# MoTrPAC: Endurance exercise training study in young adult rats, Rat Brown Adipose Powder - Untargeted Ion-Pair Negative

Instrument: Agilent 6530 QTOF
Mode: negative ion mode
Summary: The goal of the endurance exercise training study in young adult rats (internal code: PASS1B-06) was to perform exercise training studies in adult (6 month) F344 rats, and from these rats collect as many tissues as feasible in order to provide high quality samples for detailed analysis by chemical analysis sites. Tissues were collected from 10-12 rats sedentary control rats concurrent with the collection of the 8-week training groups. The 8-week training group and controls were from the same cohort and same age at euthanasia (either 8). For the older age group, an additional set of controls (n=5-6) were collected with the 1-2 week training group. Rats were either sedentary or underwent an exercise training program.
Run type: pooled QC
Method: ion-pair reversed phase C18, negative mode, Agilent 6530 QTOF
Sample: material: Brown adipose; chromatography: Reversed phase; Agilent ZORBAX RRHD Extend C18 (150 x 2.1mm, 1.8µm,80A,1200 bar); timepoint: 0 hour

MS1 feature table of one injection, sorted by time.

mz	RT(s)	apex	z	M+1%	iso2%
594.035	817	2.0e3	-	-	-
696.382	817	1.9e3	-	-	-
848.072	817	1.7e3	-	-	-
713.033	818	4.5e3	-	-	-
726.044	818	3.3e3	-	-	-
708.039	818	3.2e3	-	-	-
803.051	818	3.0e3	-	-	-
634.029	818	2.7e3	-	-	-
766.054	818	2.5e3	-	-	-
758.041	818	2.5e3	-	-	-
812.036	818	2.4e3	-	-	-
664.356	818	2.3e3	-	-	-
820.055	818	2.0e3	-	-	-
832.056	818	1.9e3	-	-	-
862.063	818	1.6e3	-	-	-
445.200	819	4.0e3	-	-	-
663.027	819	3.8e3	-	-	-
309.208	819	3.7e3	-	-	-
659.030	819	3.3e3	-	-	-
621.021	819	3.3e3	-	-	-
589.019	819	3.0e3	-	-	-
724.049	819	2.7e3	-	-	-
656.050	819	2.6e3	-	-	-
754.056	819	2.5e3	-	-	-
786.055	819	2.5e3	-	-	-
760.048	819	2.4e3	-	-	-
710.037	819	2.4e3	-	-	-
802.053	819	2.1e3	-	-	-
796.048	819	1.9e3	-	-	-
570.016	819	1.8e3	-	-	-
430.292	820	3.0e3	-	-	-
688.037	820	2.9e3	-	-	-
728.043	820	2.9e3	-	-	-
780.054	820	2.3e3	-	-	-
794.053	820	2.3e3	-	-	-
826.052	820	1.9e3	-	-	-
776.057	820	1.9e3	-	-	-
828.060	820	1.8e3	-	-	-
830.068	820	1.7e3	-	-	-
362.159	821	7.5e3	-	-	-
359.186	821	4.5e3	-	-	-
722.042	821	3.3e3	-	-	-
459.092	821	3.0e3	-	-	-
771.057	821	2.7e3	-	-	-
756.050	821	2.6e3	-	-	-
734.046	821	2.5e3	-	-	-
716.050	821	2.5e3	-	-	-
634.018	821	2.2e3	-	-	-
557.011	821	2.1e3	-	-	-
596.026	821	2.0e3	-	-	-
808.061	821	2.0e3	-	-	-
231.944	822	6.4e3	-	-	-
772.053	822	3.0e3	-	-	-
740.048	822	2.8e3	-	-	-
752.046	822	2.6e3	-	-	-
736.056	822	2.5e3	-	-	-
778.049	822	2.2e3	-	-	-
820.068	822	2.0e3	-	-	-
639.023	823	3.4e3	-	-	-
565.014	823	3.2e3	-	-	-
667.024	823	2.8e3	-	-	-
720.043	823	2.6e3	-	-	-
545.016	823	2.5e3	-	-	-
742.044	823	2.5e3	-	-	-
662.032	823	2.3e3	-	-	-
774.045	823	2.2e3	-	-	-
732.049	823	2.2e3	-	-	-
798.055	823	2.1e3	-	-	-
800.052	823	2.0e3	-	-	-
854.058	823	1.9e3	-	-	-
823.051	823	1.8e3	-	-	-
540.317	824	3.7e3	-	-	-
699.030	824	3.7e3	1	59	-
679.030	824	3.6e3	-	-	-
633.022	824	3.0e3	-	-	-
804.059	824	2.6e3	-	-	-
762.053	824	2.5e3	-	-	-
782.050	824	2.4e3	-	-	-
799.055	824	2.2e3	-	-	-
559.010	824	2.0e3	-	-	-
618.014	824	1.9e3	-	-	-
896.983	824	1.8e3	-	-	-
525.009	824	1.8e3	-	-	-
813.040	824	1.7e3	-	-	-
868.064	825	5.0e3	-	-	-
687.021	825	3.3e3	-	-	-
718.043	825	2.5e3	-	-	-
816.054	825	2.3e3	-	-	-
840.054	825	2.0e3	-	-	-
684.042	825	1.9e3	-	-	-
636.028	825	1.9e3	-	-	-
844.065	825	1.7e3	-	-	-
721.033	826	3.2e3	-	-	-
675.026	826	2.8e3	-	-	-
531.007	826	2.6e3	-	-	-
445.303	826	2.4e3	-	-	-
515.313	827	5.4e3	-	-	-
141.017	827	5.3e3	-	-	-
525.342	827	5.1e3	-	-	-
796.496	827	4.6e3	1	42	-
621.361	827	4.6e3	-	-	-
782.479	827	4.2e3	1	44	-
280.159	827	3.4e3	-	-	-
834.058	827	2.8e3	-	-	-
708.039	827	2.4e3	-	-	-
580.393	827	2.1e3	-	-	-
62.988	827	2.0e3	-	-	-
800.064	827	1.9e3	-	-	-
804.524	827	1.8e3	-	-	-
545.010	827	1.8e3	-	-	-
712.412	828	3.3e3	-	-	-
629.017	828	2.5e3	-	-	-
774.054	828	1.7e3	-	-	-
323.187	829	3.8e3	-	-	-
569.004	829	2.0e3	-	-	-
806.056	829	1.9e3	-	-	-
547.253	830	2.4e3	-	-	-
643.019	830	2.2e3	-	-	-
635.012	830	1.7e3	-	-	-
719.025	831	2.8e3	-	-	-
639.015	831	1.9e3	-	-	-
777.051	831	1.9e3	-	-	-
513.004	831	1.7e3	-	-	-
496.305	832	5.5e3	1	38	-
953.043	832	4.4e3	-	-	-
826.038	832	2.1e3	-	-	-
493.329	832	2.1e3	-	-	-
673.029	832	2.0e3	-	-	-
1173.074	832	1.9e3	-	-	-
551.000	832	1.8e3	-	-	-
788.045	832	1.8e3	-	-	-
981.959	832	1.7e3	-	-	-
850.057	832	1.7e3	-	-	-
793.061	832	1.7e3	-	-	-
514.360	833	3.4e3	-	-	-
802.063	833	1.8e3	-	-	-
744.035	833	1.8e3	-	-	-
1193.067	833	1.8e3	-	-	-
671.020	833	1.7e3	-	-	-
407.279	834	5.0e3	-	-	-
467.286	834	2.1e3	-	-	-
698.027	834	1.9e3	-	-	-
689.023	835	2.0e3	-	-	-
701.023	835	1.9e3	-	-	-
941.035	835	1.9e3	-	-	-
426.259	836	3.5e3	-	-	-
473.222	836	2.3e3	-	-	-
637.013	836	2.3e3	-	-	-
391.288	837	2.4e3	-	-	-
1187.061	837	2.2e3	-	-	-
834.043	837	2.1e3	-	-	-
1089.042	837	2.1e3	-	-	-
1145.057	837	2.0e3	-	-	-
1047.046	837	1.9e3	-	-	-
1097.041	837	1.9e3	-	-	-
1005.046	837	1.8e3	-	-	-
746.045	837	1.8e3	-	-	-
1191.064	838	2.3e3	-	-	-
1039.031	838	2.3e3	1	63	-
1101.046	838	2.1e3	-	-	-
1071.055	838	2.0e3	-	-	-
1065.046	838	1.8e3	-	-	-
1061.052	838	1.8e3	-	-	-
484.276	839	3.7e3	-	-	-
1147.056	839	2.5e3	-	-	-
1143.058	839	2.5e3	-	-	-
1135.055	839	2.4e3	1	64	-
1109.048	839	2.2e3	-	-	-
1115.055	839	2.2e3	-	-	-
1057.042	839	2.1e3	-	-	-
1053.048	839	2.0e3	-	-	-
1121.055	839	2.0e3	-	-	-
985.025	839	1.9e3	-	-	-
826.027	839	1.8e3	-	-	-
1059.043	839	1.8e3	-	-	-
1001.044	839	1.7e3	-	-	-
1007.044	839	1.7e3	-	-	-
1017.041	839	1.7e3	-	-	-
1079.050	842	2.5e3	-	-	-
979.038	842	2.1e3	-	-	-
1197.020	843	2.7e3	-	-	-
1059.001	843	2.6e3	-	-	-
1057.001	844	2.8e3	-	-	-
1039.180	844	2.5e3	-	-	-
986.999	844	2.3e3	-	-	-
496.291	844	1.9e3	-	-	-
928.990	844	1.7e3	-	-	-
497.144	844	1.7e3	-	-	-
1066.886	844	1.7e3	-	-	-
1127.011	845	3.2e3	-	-	-
1099.011	845	2.7e3	-	-	-
391.277	845	2.3e3	-	-	-
1003.001	845	2.2e3	-	-	-
1131.013	846	3.5e3	-	-	-
1148.999	846	3.3e3	-	-	-
1155.013	846	2.9e3	1	73	-
936.993	846	2.1e3	-	-	-
964.994	846	1.9e3	-	-	-
922.995	846	1.8e3	-	-	-
1165.010	847	3.1e3	1	69	-
1055.002	847	3.0e3	-	-	-
1016.995	847	3.0e3	-	-	-
1006.989	847	2.7e3	-	-	-
467.265	847	2.4e3	-	-	-
968.994	847	2.1e3	-	-	-
391.270	847	2.0e3	-	-	-
783.042	847	1.9e3	-	-	-
966.001	847	1.9e3	-	-	-
962.997	847	1.7e3	-	-	-
1134.998	848	3.5e3	-	-	-
1159.006	848	3.2e3	-	-	-
1187.008	848	3.0e3	-	-	-
1065.007	848	2.9e3	-	-	-
449.312	848	2.7e3	-	-	-
825.984	848	2.4e3	-	-	-
1074.020	848	2.3e3	-	-	-
1042.017	848	2.1e3	-	-	-
1120.998	849	3.7e3	-	-	-
1076.998	849	3.0e3	-	-	-
1012.991	849	2.7e3	-	-	-
910.966	849	2.6e3	-	-	-
952.996	850	5.7e3	-	-	-
471.241	850	5.4e3	-	-	-
1156.995	850	3.8e3	-	-	-
1088.989	850	3.7e3	-	-	-
1106.998	850	3.3e3	-	-	-
1191.002	850	3.2e3	-	-	-
992.992	850	3.1e3	-	-	-
1192.028	850	2.8e3	-	-	-
1010.992	850	2.7e3	-	-	-
996.987	850	2.6e3	-	-	-
946.998	850	2.2e3	-	-	-
811.969	850	2.1e3	-	-	-
926.983	850	1.9e3	-	-	-
1167.001	851	3.6e3	-	-	-
1097.007	851	3.5e3	-	-	-
1118.996	851	3.5e3	-	-	-
1162.999	851	3.3e3	-	-	-
1084.997	851	3.2e3	-	-	-
1080.995	851	3.1e3	-	-	-
1072.994	851	3.1e3	-	-	-
1050.992	851	3.0e3	-	-	-
986.985	851	2.5e3	-	-	-
998.993	851	2.5e3	-	-	-
100.929	851	2.5e3	-	-	-
938.986	851	2.4e3	-	-	-
225.915	851	2.4e3	-	-	-
976.998	851	2.3e3	-	-	-
1034.015	851	2.2e3	-	-	-
995.975	851	2.2e3	-	-	-
1102.998	852	3.4e3	-	-	-
1130.999	852	3.4e3	-	-	-
1080.981	852	3.4e3	-	-	-
295.124	852	3.3e3	-	-	-
1014.988	852	2.9e3	-	-	-
990.989	852	2.6e3	-	-	-
918.984	852	2.5e3	-	-	-
1000.990	852	2.4e3	-	-	-
944.990	852	2.3e3	-	-	-
960.991	852	1.9e3	-	-	-
834.003	852	1.7e3	-	-	-
869.008	852	1.7e3	1	80	-
1160.999	853	3.9e3	-	-	-
1173.009	853	3.6e3	-	-	-
1092.996	853	3.4e3	-	-	-
1185.006	853	3.4e3	-	-	-
1114.994	853	3.4e3	-	-	-
1040.993	853	3.3e3	-	-	-
1182.997	853	3.2e3	-	-	-
694.926	853	3.2e3	-	-	-
1102.989	853	3.1e3	-	-	-
1058.993	853	3.1e3	-	-	-
1064.994	853	3.0e3	-	-	-
1052.991	853	2.9e3	-	-	-
1062.997	853	2.7e3	-	-	-
575.258	853	2.4e3	-	-	-
1124.151	853	2.1e3	-	-	-
963.987	853	1.7e3	-	-	-
283.124	854	6.8e3	1	14	-
1165.000	854	3.8e3	-	-	-
1110.997	854	3.7e3	-	-	-
1154.999	854	3.7e3	-	-	-
1197.000	854	3.5e3	-	-	-
1139.000	854	3.4e3	-	-	-
1044.993	854	3.3e3	-	-	-
1046.992	854	3.3e3	-	-	-
1070.996	854	3.1e3	-	-	-
1048.995	854	2.9e3	-	-	-
1082.012	854	2.8e3	-	-	-
1018.992	854	2.7e3	-	-	-
1042.998	854	2.6e3	-	-	-
942.983	854	2.0e3	-	-	-
293.165	854	1.7e3	-	-	-
1116.998	855	4.3e3	-	-	-
1090.995	855	3.8e3	-	-	-
1193.002	855	3.7e3	-	-	-
1136.999	855	3.5e3	-	-	-
1126.995	855	3.4e3	-	-	-
1151.005	855	3.4e3	-	-	-
1074.995	855	3.3e3	-	-	-
1152.996	855	3.3e3	-	-	-
1086.997	855	3.3e3	1	104	-
1060.995	855	3.0e3	-	-	-
1022.991	855	2.9e3	-	-	-
1008.986	855	2.8e3	-	-	-
415.334	855	2.8e3	-	-	-
1026.993	855	2.7e3	-	-	-
311.208	855	2.7e3	-	-	-
390.296	855	2.2e3	-	-	-
924.985	855	2.0e3	-	-	-
934.985	855	1.9e3	-	-	-
1122.969	856	5.4e3	-	-	-
1179.003	856	3.8e3	1	80	79
1177.002	856	3.8e3	-	-	-
1189.001	856	3.7e3	1	89	-
1128.999	856	3.6e3	1	103	-
1054.994	856	3.4e3	1	105	92
1144.999	856	3.3e3	-	-	-
1142.999	856	3.3e3	-	-	-
1158.997	856	3.3e3	1	104	-
1036.995	856	3.0e3	-	-	-
1010.001	856	3.0e3	-	-	-
1030.990	856	2.9e3	1	98	-
1028.991	856	2.8e3	-	-	-
953.999	856	2.8e3	1	87	-
1033.998	856	2.7e3	1	101	-
972.989	856	2.3e3	-	-	-
950.989	856	2.1e3	-	-	-
498.276	856	1.9e3	-	-	-
295.214	857	5.5e3	-	-	-
1037.981	857	5.5e3	-	-	-
293.199	857	5.1e3	-	-	-
484.255	857	4.4e3	-	-	-
1175.000	857	4.0e3	-	-	-
1169.001	857	3.7e3	-	-	-
1186.999	857	3.6e3	-	-	-
328.185	857	3.6e3	-	-	-
1104.997	857	3.5e3	1	101	-
1098.996	857	3.4e3	-	-	-
1170.999	857	3.4e3	1	100	100
1023.998	857	3.3e3	-	-	-
1112.996	857	3.1e3	-	-	-
1070.013	857	3.0e3	-	-	-
1101.000	857	3.0e3	-	-	-
1164.011	857	3.0e3	-	-	-
115.916	857	2.8e3	-	-	-
965.994	857	2.7e3	1	91	107
985.996	857	2.6e3	-	-	-
1004.990	857	2.5e3	-	-	-
974.983	857	2.4e3	-	-	-
936.981	857	2.1e3	-	-	-
932.985	857	2.0e3	-	-	-
434.267	858	6.2e3	1	27	-
1086.005	858	4.0e3	-	-	-
1068.008	858	3.4e3	-	-	-
1132.998	858	3.4e3	-	-	-
1108.011	858	3.3e3	-	-	-
1068.994	858	3.2e3	-	-	-
1078.005	858	3.1e3	-	-	-
1030.010	858	3.1e3	-	-	-
1078.994	858	3.0e3	-	-	-
1076.012	858	3.0e3	-	-	-
1024.988	858	2.9e3	-	-	-
1012.002	858	2.8e3	-	-	-
994.989	858	2.6e3	-	-	-
926.988	858	2.2e3	-	-	-
956.987	858	2.1e3	-	-	-
930.993	858	1.9e3	-	-	-
900.988	858	1.8e3	-	-	-
572.287	859	4.6e3	-	-	-
1150.010	859	3.9e3	-	-	-
1141.000	859	3.6e3	-	-	-
280.146	859	3.6e3	-	-	-
1184.008	859	3.5e3	-	-	-
1178.011	859	3.2e3	-	-	-
1020.990	859	3.1e3	-	-	-
1001.998	859	3.1e3	1	81	98
1032.990	859	2.9e3	-	-	-
1018.005	859	2.7e3	-	-	-
456.286	859	2.5e3	-	-	-
512.284	859	2.0e3	-	-	-
921.998	859	1.9e3	-	-	-
900.977	859	1.7e3	-	-	-
316.907	860	7.3e3	-	-	-
266.201	860	4.1e3	-	-	-
1176.011	860	3.7e3	-	-	-
1154.007	860	3.4e3	-	-	-
1122.007	860	3.4e3	-	-	-
1124.000	860	3.3e3	1	105	105
1094.008	860	3.3e3	-	-	-
1144.008	860	3.2e3	-	-	-
1094.997	860	3.1e3	1	103	105
1028.000	860	3.0e3	-	-	-
995.990	860	3.0e3	-	-	-
1036.002	860	3.0e3	-	-	-
997.995	860	3.0e3	-	-	-
975.996	860	2.8e3	-	-	-
947.998	860	2.3e3	-	-	-
329.192	860	2.1e3	-	-	-
958.985	860	2.0e3	-	-	-
